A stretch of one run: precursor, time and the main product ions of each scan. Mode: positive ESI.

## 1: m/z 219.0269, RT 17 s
1. 84.9598 (25)
2. 98.9753 (94)
3. 116.9859 (77)
4. 119.0188 (16)
5. 128.9860 (21)
6. 129.0031 (50)
7. 134.9964 (50)
8. 143.0190 (20)
9. 146.9964 (44)
10. 147.0139 (100)
11. 156.0017 (12)
12. 158.9966 (22)
13. 159.0139 (28)
14. 161.0294 (14)
15. 170.9966 (13)
16. 172.9531 (29)
17. 176.9241 (12)
18. 177.0098 (18)
19. 177.0222 (19)
20. 190.9649 (13)
21. 194.9367 (14)
22. 219.0292 (27)

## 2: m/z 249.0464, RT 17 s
1. 101.0084 (5)
2. 119.0190 (12)
3. 129.0032 (52)
4. 131.0189 (9)
5. 143.0189 (38)
6. 147.0138 (100)
7. 153.0034 (5)
8. 155.0189 (37)
9. 159.0139 (28)
10. 161.0296 (25)
11. 171.0138 (14)
12. 173.0295 (40)
13. 177.0243 (19)
14. 183.0139 (5)
15. 185.0294 (8)
16. 189.0243 (50)
17. 191.0401 (5)
18. 207.0351 (6)
19. 219.0354 (4)
20. 221.0509 (9)
21. 231.0349 (5)
22. 249.0456 (57)

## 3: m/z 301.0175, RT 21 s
1. 180.9745 (8)
2. 198.9854 (100)
3. 210.9854 (8)
4. 216.9961 (27)
5. 228.9964 (20)
6. 240.9962 (7)
7. 301.0153 (10)

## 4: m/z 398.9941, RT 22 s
1. 158.9968 (5)
2. 180.9745 (14)
3. 198.9853 (100)
4. 210.9858 (7)
5. 216.9960 (19)
6. 219.0173 (6)
7. 228.9962 (25)
8. 240.9960 (19)
9. 247.0059 (5)
10. 259.0069 (8)
11. 301.0167 (58)
12. 319.0249 (11)

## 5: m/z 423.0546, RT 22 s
1. 154.9421 (5)
2. 163.0281 (28)
3. 172.9524 (14)
4. 181.0381 (11)
5. 190.9628 (4)
6. 196.9520 (4)
7. 214.9623 (22)
8. 226.9637 (4)
9. 234.9854 (5)
10. 242.9946 (100)
11. 244.9729 (9)
12. 260.9974 (48)
13. 316.9911 (29)
14. 334.9978 (19)

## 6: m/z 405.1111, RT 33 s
1. 86.0967 (5)
2. 112.8482 (4)
3. 191.0591 (35)
4. 197.8857 (4)
5. 209.0697 (7)
6. 271.0170 (100)
7. 289.0271 (59)
8. 312.0414 (9)

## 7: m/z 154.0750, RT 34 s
1. 56.9653 (13)
2. 59.0496 (8)
3. 96.0332 (11)
4. 105.0386 (100)
5. 114.0438 (38)
6. 125.0540 (7)
7. 130.9821 (5)
8. 133.0173 (9)
9. 134.0596 (4)
10. 151.0277 (6)

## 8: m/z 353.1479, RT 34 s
1. 56.9654 (6)
2. 85.9772 (5)
3. 89.9097 (4)
4. 113.0736 (5)
5. 133.0170 (7)
6. 189.0441 (14)
7. 191.0592 (33)
8. 209.0701 (22)
9. 219.0543 (100)
10. 237.0648 (24)
11. 255.0477 (15)
12. 272.0659 (6)
13. 273.0035 (6)
14. 304.9888 (6)
15. 307.1441 (18)

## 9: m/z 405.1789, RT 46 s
1. 133.9348 (4)
2. 142.9375 (5)
3. 197.9000 (4)
4. 199.0647 (32)
5. 217.0751 (65)
6. 227.0589 (16)
7. 235.0838 (5)
8. 243.1171 (5)
9. 245.0697 (100)
10. 263.0796 (17)
11. 286.1010 (5)
12. 341.1635 (6)
13. 359.1740 (11)

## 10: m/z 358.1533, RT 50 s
1. 199.0647 (27)
2. 199.0814 (5)
3. 217.0750 (45)
4. 227.0595 (18)
5. 235.0858 (5)
6. 245.0698 (100)
7. 263.0800 (12)

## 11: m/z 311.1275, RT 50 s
1. 84.9597 (13)
2. 188.0596 (11)
3. 198.0436 (13)
4. 216.0544 (100)
5. 234.0645 (21)
6. 239.0702 (6)

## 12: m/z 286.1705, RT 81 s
1. 58.9214 (4)
2. 90.0238 (4)
3. 145.9878 (4)
4. 168.1399 (5)
5. 244.9752 (22)
6. 268.1599 (13)
7. 286.1703 (100)

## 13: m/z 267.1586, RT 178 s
1. 69.0337 (13)
2. 97.0648 (13)
3. 99.0440 (34)
4. 101.0597 (12)
5. 111.0805 (15)
6. 121.1011 (12)
7. 123.0804 (25)
8. 125.0597 (17)
9. 125.0961 (42)
10. 141.0909 (14)
11. 149.0960 (18)
12. 163.1115 (15)
13. 167.1067 (17)
14. 171.1166 (13)
15. 181.1224 (11)
16. 189.1273 (25)
17. 191.1065 (27)
18. 207.1381 (21)
19. 209.1171 (83)
20. 231.1378 (27)
21. 249.1484 (63)
22. 267.1571 (100)

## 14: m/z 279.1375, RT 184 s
1. 71.0494 (7)
2. 81.0700 (10)
3. 93.0698 (9)
4. 95.0855 (9)
5. 105.0335 (9)
6. 107.0854 (8)
7. 109.0648 (16)
8. 111.0805 (9)
9. 135.0803 (13)
10. 137.0959 (7)
11. 147.1166 (8)
12. 149.0595 (8)
13. 175.1118 (10)
14. 185.0963 (8)
15. 211.0752 (9)
16. 223.0753 (23)
17. 233.0962 (7)
18. 237.0912 (33)
19. 251.1062 (9)
20. 261.1271 (34)
21. 261.1859 (9)
22. 279.1343 (100)

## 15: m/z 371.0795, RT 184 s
1. 56.9652 (5)
2. 105.0334 (7)
3. 150.9840 (11)
4. 179.0013 (15)
5. 197.0120 (100)
6. 212.9845 (7)
7. 215.0226 (40)
8. 239.0000 (13)
9. 265.0157 (17)
10. 267.0539 (39)
11. 283.0263 (27)
12. 285.0642 (12)
13. 371.0798 (33)

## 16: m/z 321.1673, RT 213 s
1. 69.0339 (5)
2. 81.0700 (5)
3. 93.0700 (4)
4. 95.0490 (4)
5. 99.0442 (3)
6. 99.0806 (3)
7. 105.0335 (3)
8. 107.0853 (3)
9. 109.0648 (4)
10. 121.0648 (3)
11. 123.0803 (3)
12. 127.1115 (3)
13. 133.1014 (3)
14. 135.0805 (4)
15. 147.1165 (3)
16. 149.0598 (3)
17. 151.0747 (3)
18. 153.0909 (3)
19. 169.0865 (3)
20. 303.1582 (4)
21. 303.1945 (5)
22. 321.1672 (100)

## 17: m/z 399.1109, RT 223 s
1. 179.0013 (17)
2. 197.0120 (100)
3. 215.0226 (37)
4. 237.0435 (4)
5. 295.0853 (24)
6. 313.0954 (7)
7. 399.1110 (54)

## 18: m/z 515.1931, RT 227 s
1. 179.0018 (12)
2. 189.0430 (10)
3. 191.0591 (15)
4. 197.0118 (86)
5. 215.0223 (31)
6. 237.0437 (4)
7. 261.1096 (7)
8. 295.0850 (100)
9. 313.0954 (24)
10. 399.1117 (16)
11. 515.1913 (9)

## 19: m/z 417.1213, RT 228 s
1. 95.0490 (8)
2. 105.0334 (11)
3. 125.0957 (7)
4. 133.1016 (8)
5. 163.0749 (11)
6. 167.0703 (100)
7. 173.0598 (9)
8. 181.0498 (50)
9. 191.0700 (22)
10. 193.0159 (9)
11. 197.0120 (42)
12. 215.0228 (16)
13. 233.0793 (12)
14. 238.0136 (10)
15. 255.0191 (8)
16. 293.0309 (49)
17. 295.0475 (18)
18. 295.0842 (12)
19. 313.0598 (9)
20. 359.2217 (8)
21. 387.1427 (13)
22. 399.1117 (35)

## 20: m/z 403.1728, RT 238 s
1. 51.0615 (3)
2. 65.9501 (3)
3. 81.0697 (7)
4. 85.0648 (4)
5. 93.0697 (6)
6. 95.0857 (7)
7. 97.1010 (4)
8. 105.0705 (7)
9. 109.1013 (5)
10. 125.0963 (6)
11. 137.0955 (4)
12. 145.1008 (5)
13. 163.1123 (5)
14. 219.0998 (4)
15. 327.6726 (4)
16. 328.3276 (4)
17. 385.2383 (9)
18. 403.1676 (100)

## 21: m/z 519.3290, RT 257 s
1. 59.0496 (8)
2. 67.0545 (8)
3. 71.0493 (10)
4. 79.0546 (7)
5. 81.0702 (8)
6. 93.0699 (6)
7. 107.0856 (7)
8. 109.0648 (6)
9. 119.0852 (6)
10. 121.0802 (5)
11. 121.1009 (5)
12. 125.0961 (14)
13. 131.0855 (6)
14. 145.1023 (5)
15. 149.0592 (5)
16. 179.1065 (6)
17. 184.0733 (15)
18. 262.7646 (5)
19. 278.7815 (5)
20. 461.2925 (10)
21. 501.3221 (6)
22. 519.3350 (100)

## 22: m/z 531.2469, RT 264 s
1. 189.0433 (6)
2. 201.0432 (25)
3. 207.0539 (16)
4. 219.0540 (100)
5. 237.0645 (15)
6. 275.1164 (7)
7. 285.0999 (6)
8. 303.1114 (69)
9. 321.1218 (31)
10. 401.1108 (4)
11. 429.1791 (7)
12. 457.1739 (15)

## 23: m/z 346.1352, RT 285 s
1. 56.9653 (18)
2. 136.9215 (7)
3. 154.9320 (23)
4. 172.9427 (88)
5. 190.9531 (100)
6. 208.9637 (4)
7. 213.9696 (4)
8. 323.1198 (16)
9. 341.1305 (66)

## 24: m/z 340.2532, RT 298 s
1. 64.0193 (5)
2. 95.0854 (6)
3. 105.0334 (10)
4. 149.0596 (27)
5. 150.0629 (10)
6. 188.8892 (6)
7. 266.1664 (6)
8. 340.2529 (100)

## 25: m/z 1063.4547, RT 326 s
1. 57.0340 (7)
2. 59.0496 (6)
3. 95.0489 (4)
4. 99.0803 (14)
5. 105.0335 (100)
6. 163.0753 (54)
7. 197.0119 (23)
8. 215.0226 (9)
9. 291.0198 (4)
10. 415.1824 (24)
11. 433.1922 (27)
12. 599.2740 (7)
13. 617.2927 (4)
14. 721.3123 (21)

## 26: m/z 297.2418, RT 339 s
1. 57.0339 (10)
2. 57.0703 (43)
3. 67.0545 (41)
4. 69.0702 (12)
5. 71.0857 (15)
6. 81.0700 (73)
7. 83.0856 (13)
8. 93.0699 (14)
9. 95.0855 (60)
10. 107.0854 (12)
11. 109.1011 (48)
12. 121.1010 (14)
13. 123.1166 (29)
14. 127.1117 (18)
15. 135.1167 (16)
16. 155.1432 (10)
17. 169.1222 (100)
18. 169.1587 (13)
19. 183.1378 (88)
20. 251.2367 (13)
21. 279.2318 (41)
22. 297.2400 (92)

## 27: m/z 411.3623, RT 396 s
1. 69.0702 (35)
2. 81.0699 (83)
3. 83.0857 (43)
4. 95.0856 (84)
5. 107.0855 (54)
6. 109.1013 (73)
7. 119.0854 (44)
8. 121.1010 (50)
9. 123.1170 (33)
10. 133.1009 (50)
11. 135.1165 (57)
12. 145.1014 (47)
13. 147.1169 (39)
14. 157.1016 (48)
15. 159.1171 (61)
16. 185.1320 (28)
17. 189.1633 (31)
18. 191.1793 (28)
19. 201.1638 (100)
20. 203.1790 (33)
21. 393.3141 (37)
22. 393.3588 (51)

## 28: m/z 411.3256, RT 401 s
1. 69.0701 (39)
2. 81.0700 (62)
3. 95.0854 (91)
4. 107.0855 (72)
5. 109.1010 (71)
6. 119.0855 (54)
7. 121.1011 (100)
8. 123.1167 (45)
9. 133.1009 (80)
10. 135.1166 (56)
11. 145.1008 (43)
12. 147.1171 (45)
13. 157.1012 (41)
14. 159.1166 (64)
15. 161.1327 (34)
16. 171.1170 (30)
17. 173.1327 (35)
18. 185.1329 (35)
19. 189.1641 (40)
20. 201.1638 (74)
21. 324.2818 (29)
22. 393.3530 (55)

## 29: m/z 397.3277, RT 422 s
1. 54.9953 (5)
2. 59.0421 (5)
3. 69.0703 (6)
4. 81.0698 (11)
5. 95.0493 (11)
6. 107.0855 (8)
7. 109.1013 (9)
8. 135.1172 (7)
9. 184.9817 (6)
10. 211.7815 (7)
11. 269.9552 (8)
12. 341.0110 (6)
13. 397.3302 (100)

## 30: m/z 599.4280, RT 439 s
1. 59.0496 (90)
2. 117.0909 (24)
3. 196.9709 (7)
4. 599.4277 (100)

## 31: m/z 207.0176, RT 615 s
1. 115.9640 (100)
2. 116.9718 (5)
3. 133.9745 (42)
4. 156.9906 (7)
5. 165.9908 (9)
6. 184.0014 (15)

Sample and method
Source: Homo sapiens
Acquired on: Q Exactive
Clinical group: Staphylococcus aureus device infection
Material: nasal cavity swab
Method: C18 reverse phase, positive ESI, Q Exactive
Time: day 14
Treatment: bacteriophage therapy with antibiotics
Extract: ethanol-water (1:1)
Data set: Bacteriophage
